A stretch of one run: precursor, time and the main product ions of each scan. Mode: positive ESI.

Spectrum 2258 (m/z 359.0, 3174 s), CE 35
212.1 4
213.1 4
246.6 3
260.1 4
265.1 4
269.0 3
270.0 7
271.0 3
282.7 3
287.1 9
295.2 3
312.6 3
313.2 3
314.2 4
315.2 9
317.6 8
318.3 3
320.2 3
323.1 4
324.0 3
327.1 6
330.2 5
331.1 3
339.0 10
340.2 20
341.0 100
342.1 6
359.0 7

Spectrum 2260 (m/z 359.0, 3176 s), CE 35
212.2 3
261.0 3
265.0 5
269.0 8
270.1 5
271.1 3
272.4 2
286.0 3
287.1 5
299.3 3
301.3 5
313.2 5
314.2 5
315.1 7
317.3 6
318.0 4
320.3 3
323.0 7
326.9 4
328.9 2
330.1 4
331.0 8
339.0 5
340.3 20
341.1 100
342.2 9
343.2 4
358.9 5

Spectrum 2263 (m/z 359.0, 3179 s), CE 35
212.0 3
245.3 3
247.1 2
264.9 8
267.9 3
269.0 3
270.0 4
271.1 6
287.0 3
288.1 3
299.0 4
303.2 2
314.3 2
315.2 7
316.1 2
317.1 2
318.0 8
320.1 3
322.1 2
323.0 5
327.1 6
330.2 3
331.2 5
338.8 8
340.3 19
341.0 100
342.0 9
359.1 4

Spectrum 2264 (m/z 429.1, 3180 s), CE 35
301.2 3
314.9 8
333.2 4
335.1 18
337.4 4
341.0 100
357.1 5
358.6 10
369.9 6
375.0 5
382.5 4
383.2 7
384.3 8
385.1 13
386.7 4
387.9 10
389.8 3
391.1 5
392.6 12
393.2 16
399.1 4
401.0 6
408.3 5
409.4 19
410.3 41
411.1 62
412.2 6
429.0 7

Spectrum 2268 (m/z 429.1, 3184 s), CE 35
315.1 5
325.2 3
333.0 3
335.0 15
341.0 100
354.9 5
357.1 4
358.5 10
371.4 3
374.6 4
382.3 7
383.1 3
384.2 4
385.1 13
386.1 3
387.1 4
387.9 7
392.2 3
393.1 13
400.7 6
401.5 6
408.5 5
409.2 7
410.3 38
411.1 65
412.2 7
427.0 3
429.1 3

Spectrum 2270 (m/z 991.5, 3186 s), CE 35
664.6 15
790.1 12
824.2 13
843.2 13
859.8 11
860.9 13
875.4 17
876.5 11
877.1 18
877.9 14
878.6 82
892.8 12
918.8 11
927.2 13
931.1 16
944.7 11
946.1 21
947.6 13
954.8 19
956.4 15
963.1 22
963.8 28
968.2 16
971.3 17
972.0 14
972.9 86
973.8 100
974.7 57

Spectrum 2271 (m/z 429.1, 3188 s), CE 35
258.2 3
303.1 6
315.0 9
334.9 10
341.1 100
343.2 3
358.4 9
364.9 2
368.3 3
369.2 6
370.4 5
374.3 4
375.0 3
383.1 6
385.2 6
387.0 5
387.9 8
391.8 3
393.1 21
399.0 3
400.0 5
401.3 5
406.1 3
408.9 10
410.3 41
411.1 77
412.2 12
429.2 4

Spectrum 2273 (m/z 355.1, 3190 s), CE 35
229.1 1
261.0 2
267.0 100
269.1 2
271.2 1
280.3 1
284.8 13
290.9 2
295.1 2
299.2 1
309.0 2
310.1 1
311.0 2
312.1 2
312.9 1
313.9 6
315.1 1
319.1 2
327.1 2
331.9 1
335.3 2
336.4 9
337.1 28
338.1 2
339.2 6
354.9 2

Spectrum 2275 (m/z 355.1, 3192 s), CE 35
229.1 2
241.2 2
244.3 1
261.0 1
267.0 100
269.3 2
280.8 2
284.9 16
293.1 2
295.0 2
299.1 1
309.1 3
310.6 2
311.3 2
313.8 4
317.0 1
318.5 1
319.3 2
323.1 2
325.7 1
326.4 1
327.2 2
335.1 3
336.3 9
337.0 30
338.0 3
339.1 4
354.7 2

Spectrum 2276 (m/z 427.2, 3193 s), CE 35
215.2 2
291.0 2
311.2 2
313.1 7
332.8 6
333.6 6
340.7 3
350.3 2
363.9 2
364.9 4
367.3 7
368.1 5
369.1 6
370.4 2
381.2 5
383.0 20
384.0 6
385.9 6
389.0 3
390.9 12
396.2 2
398.2 2
399.2 3
407.1 9
409.0 100
410.0 12
410.8 3
418.0 4

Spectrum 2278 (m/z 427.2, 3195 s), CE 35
253.0 4
299.3 3
313.1 4
333.0 8
333.9 4
340.2 3
353.0 4
355.3 4
366.2 4
366.9 4
367.9 8
369.0 3
371.1 3
381.2 6
382.3 5
383.2 9
385.5 3
386.2 5
388.6 4
390.5 4
391.2 11
397.4 3
398.4 3
407.1 9
408.2 14
409.0 100
410.0 16
410.9 4

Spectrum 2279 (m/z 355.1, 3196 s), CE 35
234.6 1
241.2 1
261.0 2
267.0 100
269.1 1
270.1 1
283.2 1
284.9 15
291.1 2
295.1 2
309.1 2
310.1 2
311.1 3
312.1 2
314.0 2
317.1 1
318.7 1
319.4 1
323.1 1
326.2 1
327.1 4
334.3 2
335.0 3
336.3 9
337.1 32
338.0 4
339.0 4
355.1 3

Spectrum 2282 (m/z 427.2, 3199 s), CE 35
299.1 9
312.8 7
319.1 3
332.9 16
339.3 4
346.9 3
353.2 5
364.3 6
365.2 7
367.3 5
368.3 9
369.3 4
370.2 4
371.1 3
380.6 4
381.2 14
382.2 4
383.2 24
384.2 6
385.3 7
386.0 11
389.2 5
391.0 23
392.0 5
399.0 12
407.1 19
408.7 100
409.5 69

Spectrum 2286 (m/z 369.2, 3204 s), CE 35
227.1 2
241.1 2
253.1 2
271.0 2
274.8 8
281.2 8
283.0 2
288.9 2
295.1 3
297.2 3
305.2 5
309.2 3
310.3 2
311.2 8
312.8 2
315.2 3
323.2 14
323.9 2
325.0 7
328.0 16
331.3 2
332.5 4
333.3 12
341.3 4
349.2 8
350.5 9
351.1 100
352.1 7

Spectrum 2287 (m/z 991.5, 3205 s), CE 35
666.3 8
692.4 8
761.5 8
850.6 15
854.9 10
860.5 12
876.9 36
878.6 61
892.5 10
895.2 8
928.4 12
929.7 15
930.7 10
931.9 14
944.8 11
946.5 14
947.6 11
953.2 8
955.0 16
956.7 19
960.6 10
962.8 10
963.7 37
970.6 11
972.7 65
973.6 100
974.7 65
978.3 10

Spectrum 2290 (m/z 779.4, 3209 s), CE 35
437.3 6
480.4 10
534.4 11
551.3 20
642.9 8
646.3 6
647.4 7
664.3 11
664.9 27
665.5 5
666.3 35
685.0 5
701.8 5
717.1 10
718.7 8
720.1 7
732.5 9
733.3 7
735.0 8
735.8 6
742.9 17
743.8 15
751.4 17
758.4 6
759.5 6
760.3 21
761.2 100
762.4 47

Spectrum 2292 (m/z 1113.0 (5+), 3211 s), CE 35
932.3 36
1045.7 42
1048.9 25
1052.7 38
1053.3 36
1072.0 42
1075.1 39
1076.7 28
1094.5 69
1095.1 40
1096.9 28
1100.3 45
1139.4 36
1144.9 38
1196.0 61
1197.4 46
1201.8 47
1225.2 100
1253.1 41
1257.8 26
1259.0 33
1281.6 60
1321.9 26
1343.5 30
1368.8 28
1374.9 38
1437.6 33
1438.9 48

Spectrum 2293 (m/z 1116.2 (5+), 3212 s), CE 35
932.5 38
943.1 48
960.4 29
1005.0 32
1043.0 47
1057.1 31
1078.5 36
1079.8 45
1089.0 88
1095.8 44
1097.8 35
1098.6 49
1100.5 28
1103.8 62
1131.3 42
1161.4 28
1177.8 67
1181.9 40
1186.2 40
1199.8 38
1210.4 33
1212.8 100
1228.8 36
1257.8 35
1285.7 29
1308.5 29
1446.0 49
1446.8 30

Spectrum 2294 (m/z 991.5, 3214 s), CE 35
591.2 9
664.5 9
765.8 12
779.5 12
805.6 12
855.3 11
859.1 19
860.7 11
876.6 16
877.3 22
878.5 36
892.6 19
930.9 15
937.1 11
944.7 10
946.7 30
948.1 12
951.1 9
952.7 10
953.4 13
956.0 16
956.9 10
963.5 45
964.3 12
971.1 11
972.9 85
973.7 31
974.3 100

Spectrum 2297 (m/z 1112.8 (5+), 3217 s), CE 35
932.4 64
959.1 48
1004.3 64
1015.4 50
1045.7 77
1053.4 58
1054.2 60
1066.1 65
1076.2 60
1077.6 50
1092.6 69
1094.4 100
1095.3 57
1129.7 61
1171.8 79
1175.5 67
1196.3 51
1201.7 86
1202.6 52
1213.6 48
1224.9 87
1261.9 50
1266.3 92
1281.6 97
1335.4 55
1338.2 63
1438.1 83
1438.8 86

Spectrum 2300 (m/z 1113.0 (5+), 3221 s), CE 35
951.1 48
958.7 49
959.5 52
963.3 40
1008.4 38
1053.0 59
1054.3 72
1065.8 48
1077.1 49
1092.7 43
1094.5 64
1139.3 42
1161.5 56
1171.2 38
1192.5 58
1196.2 100
1201.9 69
1220.8 64
1225.1 84
1249.0 43
1251.1 43
1253.3 88
1259.2 63
1334.9 69
1343.8 40
1385.1 55
1424.4 38
1438.1 60

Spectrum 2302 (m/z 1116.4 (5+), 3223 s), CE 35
932.6 22
960.6 28
998.9 22
1001.7 33
1006.1 25
1052.8 33
1058.8 31
1078.3 21
1079.0 34
1097.7 49
1098.6 41
1100.2 38
1103.3 79
1104.2 54
1163.6 22
1184.4 29
1200.2 21
1209.8 30
1218.5 33
1220.6 26
1229.0 100
1258.1 19
1286.2 41
1329.8 32
1335.1 22
1424.8 30
1446.6 29
1448.0 20

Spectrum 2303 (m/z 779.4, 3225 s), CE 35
480.3 10
551.3 16
642.7 11
647.3 8
648.5 6
664.4 25
665.3 19
666.4 17
685.1 6
685.9 7
686.6 6
714.7 8
715.9 6
717.2 5
719.4 12
720.1 12
732.9 18
734.0 16
735.1 16
741.0 9
742.9 18
744.0 9
751.4 16
758.6 11
759.3 12
760.9 100
761.7 48
762.4 35

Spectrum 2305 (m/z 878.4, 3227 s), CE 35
551.4 14
648.3 7
666.4 8
692.4 8
730.3 6
741.9 10
746.2 7
761.4 9
762.5 7
763.6 18
764.3 8
765.4 42
779.5 15
815.0 7
816.4 7
817.9 10
819.1 12
831.9 10
832.5 6
833.4 18
834.2 11
841.9 22
843.2 11
850.4 58
858.0 9
859.8 58
860.5 100
861.5 92

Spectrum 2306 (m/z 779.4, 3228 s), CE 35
437.3 7
480.3 7
534.3 7
551.3 19
643.1 9
657.9 10
664.6 46
665.4 11
666.4 18
685.0 7
716.1 14
719.7 19
720.3 6
732.8 6
734.3 13
735.2 10
736.1 6
742.9 16
743.7 8
744.5 10
751.0 13
751.8 7
758.1 8
759.0 14
760.2 7
761.1 100
761.9 13
762.6 27

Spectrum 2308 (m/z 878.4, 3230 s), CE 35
551.4 16
650.4 10
651.4 10
664.4 11
666.7 8
692.3 13
719.9 10
741.2 8
748.6 13
749.8 8
762.7 10
763.4 8
764.1 28
765.3 46
779.5 13
818.6 11
819.2 9
832.0 10
833.5 13
841.8 22
842.5 9
843.4 11
850.5 73
857.9 21
858.9 15
859.9 72
860.7 100
861.6 54

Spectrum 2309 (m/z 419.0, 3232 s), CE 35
304.2 4
305.2 4
324.1 16
325.0 13
330.1 6
331.2 3
345.4 4
356.5 3
357.4 5
360.2 5
362.9 3
372.0 5
373.2 8
374.5 9
375.2 9
377.0 6
378.0 9
382.4 5
383.1 7
389.0 3
390.6 6
398.5 8
399.1 8
400.3 40
401.1 100
402.0 8
403.1 15
418.7 14

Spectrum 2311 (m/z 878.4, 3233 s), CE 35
551.3 8
579.3 8
651.6 7
664.2 6
733.5 7
741.3 6
742.0 7
746.9 8
749.5 9
761.6 14
763.5 17
764.2 7
765.4 49
779.6 6
806.1 7
815.3 11
818.7 12
831.9 18
833.4 19
834.5 7
841.7 11
842.5 10
843.5 15
850.4 48
858.0 17
859.7 47
860.4 100
861.4 61

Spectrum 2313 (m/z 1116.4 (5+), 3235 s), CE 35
723.9 30
758.7 31
845.1 36
932.6 28
943.4 28
951.4 74
964.6 98
1056.2 84
1069.7 49
1079.7 36
1096.7 33
1097.7 62
1098.7 100
1100.0 89
1103.3 51
1103.9 40
1159.2 51
1171.7 26
1175.5 69
1200.1 41
1229.8 36
1236.6 35
1257.3 56
1274.9 26
1286.1 54
1312.8 26
1361.7 54
1458.9 29

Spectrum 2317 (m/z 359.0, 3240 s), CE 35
230.7 2
258.9 2
265.0 3
269.0 3
270.0 8
271.1 4
274.2 2
299.1 3
299.9 3
301.1 3
302.0 3
304.6 3
312.3 4
313.3 3
314.3 3
315.0 8
317.0 3
318.0 8
322.3 3
323.1 4
327.1 7
330.3 5
331.2 9
338.8 9
340.4 28
341.1 100
342.1 12
359.0 8

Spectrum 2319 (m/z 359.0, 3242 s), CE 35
211.9 4
227.0 4
260.0 3
265.0 9
268.1 4
269.0 7
269.9 7
272.9 4
287.2 5
298.3 3
299.2 5
302.7 5
313.3 6
314.3 5
315.1 10
317.4 9
318.0 7
320.8 3
322.0 3
323.1 6
327.1 4
330.1 4
331.2 8
339.2 12
340.4 55
341.1 100
342.0 8
359.0 8

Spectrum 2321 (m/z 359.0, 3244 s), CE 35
212.0 2
265.0 4
267.0 2
268.2 2
270.0 2
271.0 2
279.0 2
287.1 4
299.2 2
300.9 4
313.2 4
314.7 7
315.4 2
316.1 2
317.1 3
318.0 10
323.2 6
324.0 2
327.0 6
330.5 3
331.1 4
338.6 4
339.3 4
340.9 100
342.2 5
343.1 3
344.7 2
358.7 7

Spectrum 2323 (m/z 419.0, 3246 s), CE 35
304.1 3
305.0 3
319.2 3
321.4 3
324.1 8
325.2 8
329.0 6
330.1 4
333.0 3
359.2 5
371.9 4
373.1 5
374.4 6
375.1 7
377.1 3
381.3 3
382.4 7
383.2 6
388.9 3
390.5 6
391.4 3
398.2 3
399.2 8
400.1 19
401.0 100
402.2 3
403.0 5
417.3 3

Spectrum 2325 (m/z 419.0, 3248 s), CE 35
293.1 6
305.1 6
324.2 14
325.0 9
328.1 4
330.1 5
331.1 4
356.1 4
358.8 11
360.0 5
361.0 5
372.2 4
373.1 7
374.1 7
375.1 15
377.8 11
379.1 3
382.2 4
382.9 11
387.1 4
388.5 3
398.0 6
399.0 15
400.2 48
401.0 100
402.0 7
403.1 16
418.9 10

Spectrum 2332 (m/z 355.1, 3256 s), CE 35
211.1 1
212.9 1
229.1 1
253.2 1
260.9 2
267.1 100
269.2 1
275.0 1
284.9 12
291.0 1
295.1 3
297.2 1
299.2 1
309.2 3
311.1 5
313.0 1
314.0 3
319.1 2
325.0 1
326.2 2
327.0 2
334.4 1
335.2 2
336.4 11
337.0 29
337.9 2
339.2 4
354.8 5

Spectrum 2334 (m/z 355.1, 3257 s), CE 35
228.9 1
241.3 2
248.8 1
261.1 2
267.0 100
269.0 3
279.0 1
283.0 2
284.8 11
291.0 2
294.2 1
297.2 1
299.1 1
309.1 2
310.2 1
311.1 3
313.1 2
314.0 4
319.1 5
325.1 1
326.0 2
327.1 3
335.1 4
336.4 9
337.1 26
338.0 2
339.0 4
355.0 1

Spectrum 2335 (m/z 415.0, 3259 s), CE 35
243.0 4
286.9 3
301.1 6
320.9 16
327.0 100
344.6 7
351.3 4
354.3 4
355.4 9
356.3 4
369.2 6
370.1 5
371.1 15
373.3 6
374.1 9
378.2 7
379.1 7
384.1 4
385.1 8
386.1 7
387.0 9
394.6 7
395.5 9
396.4 45
397.1 94
398.0 6
399.1 6
414.8 8

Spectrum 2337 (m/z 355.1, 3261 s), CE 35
197.2 1
261.0 2
267.0 100
269.1 1
271.2 1
272.9 1
283.3 1
284.3 1
285.1 14
291.0 1
293.1 1
295.2 2
297.0 1
308.2 1
309.3 2
310.4 2
311.3 2
313.2 1
314.0 2
316.9 1
319.1 4
327.1 3
335.0 3
336.1 8
337.0 34
338.1 3
339.1 4
354.9 2

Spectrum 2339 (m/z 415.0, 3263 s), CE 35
278.6 4
300.9 9
321.0 14
326.9 100
341.1 3
342.9 5
344.7 16
356.0 3
357.0 5
367.9 4
369.0 8
370.2 6
371.1 13
373.2 4
374.0 7
378.2 7
379.4 9
380.3 3
384.6 5
385.4 7
386.3 4
394.9 14
396.2 42
397.0 72
398.1 6
399.0 6
406.1 4
415.4 3

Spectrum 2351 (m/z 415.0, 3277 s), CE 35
300.3 4
301.1 7
321.0 8
326.4 9
327.1 100
331.0 3
343.0 7
344.2 4
344.9 6
351.0 3
353.1 6
356.2 3
368.6 5
369.4 5
370.5 8
371.2 11
373.3 6
374.1 9
378.0 4
379.1 8
386.2 5
387.2 10
393.8 3
394.9 12
396.4 55
397.1 93
398.0 7
399.1 6

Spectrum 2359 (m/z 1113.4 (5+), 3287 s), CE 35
758.6 31
878.5 37
951.8 30
952.7 32
958.7 35
976.9 32
999.1 42
1045.7 69
1053.4 39
1065.8 33
1092.3 35
1093.3 31
1094.6 74
1095.5 72
1097.1 37
1171.5 58
1189.9 36
1192.3 36
1196.8 90
1201.6 32
1221.3 37
1224.9 93
1226.0 32
1253.2 35
1282.0 100
1282.8 46
1284.3 34
1438.3 32

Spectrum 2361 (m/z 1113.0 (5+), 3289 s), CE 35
932.6 25
933.6 28
951.5 23
953.5 15
959.1 30
998.3 23
999.0 26
1005.4 20
1035.7 27
1053.2 31
1076.7 25
1092.0 42
1093.2 19
1094.5 39
1097.0 15
1183.4 32
1196.9 15
1201.2 44
1202.3 24
1225.1 100
1253.1 51
1253.8 22
1258.8 28
1281.5 20
1296.7 17
1332.7 17
1344.4 23
1372.9 16

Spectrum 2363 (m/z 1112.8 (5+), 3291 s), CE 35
932.5 31
941.2 32
953.2 46
959.0 60
998.7 33
1009.7 31
1046.1 34
1053.4 69
1065.6 32
1068.5 32
1087.1 64
1089.7 36
1094.7 81
1165.7 34
1167.2 35
1171.8 75
1196.6 64
1201.3 31
1202.9 47
1220.4 81
1225.1 100
1253.4 46
1281.6 56
1289.2 31
1332.2 35
1438.2 53
1439.1 38
1481.3 44

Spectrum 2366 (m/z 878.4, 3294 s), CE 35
551.4 10
624.7 7
735.4 7
741.9 9
745.7 11
761.3 22
763.7 46
764.9 25
765.5 50
779.3 8
784.6 11
814.0 13
817.5 9
819.1 17
831.5 11
833.3 24
834.5 12
839.5 12
841.4 9
842.2 24
843.3 18
849.3 7
850.6 58
858.1 9
859.1 9
859.9 100
860.6 85
861.6 66

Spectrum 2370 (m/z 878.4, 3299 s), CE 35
551.4 10
651.4 8
664.4 8
741.4 8
742.1 8
758.6 8
761.5 9
762.5 14
763.8 20
764.8 7
765.4 47
779.2 7
782.1 9
814.6 9
815.5 14
819.0 12
831.7 19
832.9 8
833.7 19
839.7 10
842.0 31
842.9 9
843.7 7
850.6 47
858.4 15
859.7 60
860.5 100
861.6 69

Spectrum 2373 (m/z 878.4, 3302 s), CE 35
650.4 10
692.4 10
741.6 14
742.6 9
758.6 9
761.5 9
763.8 35
764.9 9
765.5 54
779.4 16
783.8 11
784.8 8
815.1 8
818.1 16
819.0 15
831.9 12
832.6 12
833.5 27
834.5 9
840.0 8
842.1 34
843.3 25
849.9 23
850.6 35
858.1 19
859.8 98
860.6 60
861.5 100

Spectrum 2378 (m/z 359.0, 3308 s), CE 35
213.0 3
226.4 3
231.0 4
244.7 4
253.2 3
265.0 5
269.0 5
270.1 12
271.1 4
302.0 4
303.0 3
312.4 4
313.1 5
314.4 4
315.2 11
317.1 6
318.1 6
323.1 4
327.1 4
330.6 6
331.4 4
339.0 8
340.5 39
341.1 100
342.1 7
342.9 4
344.2 3
359.0 8

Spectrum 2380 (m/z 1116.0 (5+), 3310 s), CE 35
959.2 58
964.3 35
1001.1 65
1017.5 32
1071.3 32
1079.3 54
1096.1 47
1097.1 58
1098.0 44
1099.0 71
1099.9 36
1103.3 100
1171.9 33
1179.7 29
1183.9 52
1200.0 38
1201.2 39
1208.7 48
1213.1 62
1229.3 71
1246.7 27
1252.1 28
1257.5 44
1330.1 44
1343.6 41
1406.1 27
1423.2 26
1445.9 29

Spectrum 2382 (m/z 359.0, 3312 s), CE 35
212.2 3
245.3 2
259.1 2
269.2 5
270.1 4
271.2 3
286.3 2
287.2 5
301.0 3
303.1 2
305.0 4
311.9 2
313.7 3
314.5 9
315.2 3
317.3 7
318.1 4
320.3 2
323.0 7
326.9 6
327.9 2
329.1 2
330.8 7
338.9 5
340.4 24
341.0 100
342.1 7
359.0 5

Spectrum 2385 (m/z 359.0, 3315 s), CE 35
212.2 3
229.0 2
264.9 3
267.4 3
268.6 6
269.2 4
270.1 5
271.2 3
279.0 3
285.1 4
299.2 3
303.0 4
311.1 3
312.9 2
314.2 5
315.1 8
317.3 5
318.0 6
322.9 4
327.1 7
330.1 2
331.2 5
338.9 8
340.3 16
341.0 100
342.0 7
343.0 3
358.9 8

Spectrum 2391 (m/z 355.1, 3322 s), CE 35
253.0 1
261.0 3
267.1 100
268.9 2
285.0 12
295.2 4
297.4 1
308.4 2
309.4 1
311.0 6
314.0 2
318.4 1
319.1 2
323.1 1
325.2 1
327.2 2
334.9 4
336.3 11
337.1 26
337.8 2
339.1 4
340.1 1
354.9 2

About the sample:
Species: Homo sapiens
Mass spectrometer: Thermo LTQ XL
Fraction: gel slice 10
Material: sweat
Treatment: exercise on treadmill
Method: gel loaded with 175ug_Peptide
Sample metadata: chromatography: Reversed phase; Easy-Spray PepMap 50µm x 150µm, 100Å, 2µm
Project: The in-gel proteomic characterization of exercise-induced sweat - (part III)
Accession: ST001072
